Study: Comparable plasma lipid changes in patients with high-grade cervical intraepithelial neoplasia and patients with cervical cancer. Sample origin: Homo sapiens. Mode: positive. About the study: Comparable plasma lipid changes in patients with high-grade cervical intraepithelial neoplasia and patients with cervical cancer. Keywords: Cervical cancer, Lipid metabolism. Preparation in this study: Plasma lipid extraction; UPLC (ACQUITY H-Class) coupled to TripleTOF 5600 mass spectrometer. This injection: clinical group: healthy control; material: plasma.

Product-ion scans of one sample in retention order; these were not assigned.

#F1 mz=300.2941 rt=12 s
high (over 50%) at m/z 283.175.
mid (15 to 50%) at m/z 283.166.
low (up to 15%) at m/z 58.078; 89.067; 177.113; 195.119; 283.254; 283.311; 287.196.

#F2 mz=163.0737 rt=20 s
high (over 50%) at m/z 102.967; 105.035; 107.069; 107.072; 163.073; 163.077.
mid (15 to 50%) at m/z 57.075; 57.082; 89.058; 89.064; 101.095; 118.937.

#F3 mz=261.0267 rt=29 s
high (over 50%) at m/z 84.081; 101.058; 188.142; 199.010; 199.070; 200.916; 200.936; 200.952; 200.966; 202.946.

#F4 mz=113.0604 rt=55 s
high (over 50%) at m/z 113.057; 113.061.
mid (15 to 50%) at m/z 57.040; 69.031; 69.043; 71.014; 71.054; 71.085; 72.052; 85.004; 85.080.

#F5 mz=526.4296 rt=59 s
high (over 50%) at m/z 526.433.
mid (15 to 50%) at m/z 327.203; 509.395.
low (up to 15%) at m/z 133.090.

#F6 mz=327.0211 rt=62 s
high (over 50%) at m/z 174.987; 174.993; 250.999; 251.004; 327.021.
mid (15 to 50%) at m/z 98.986; 174.998; 250.990; 251.008.

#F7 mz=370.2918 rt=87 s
high (over 50%) at m/z 370.297.
low (up to 15%) at m/z 59.064; 60.082; 215.132; 225.216; 244.928; 260.225; 268.127; 275.267; 282.185; 292.162.

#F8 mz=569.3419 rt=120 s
high (over 50%) at m/z 569.338; 569.345.
low (up to 15%) at m/z 128.951; 184.077; 380.956; 385.889; 401.874; 467.823; 468.312; 481.155; 507.016.

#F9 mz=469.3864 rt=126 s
high (over 50%) at m/z 469.390.
mid (15 to 50%) at m/z 291.228; 327.242; 349.338; 367.355; 415.338; 433.355; 433.361; 433.388; 451.384.

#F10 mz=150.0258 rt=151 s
high (over 50%) at m/z 150.023; 150.028.
low (up to 15%) at m/z 65.044; 66.039; 66.045; 93.029; 94.040; 94.070; 108.092; 122.029; 122.036.

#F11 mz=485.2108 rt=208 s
high (over 50%) at m/z 485.209; 485.215.
low (up to 15%) at m/z 59.062; 327.218; 425.266.

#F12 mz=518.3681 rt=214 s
high (over 50%) at m/z 518.370.
mid (15 to 50%) at m/z 159.062; 159.067; 381.287; 381.298; 441.315; 441.327; 501.341.
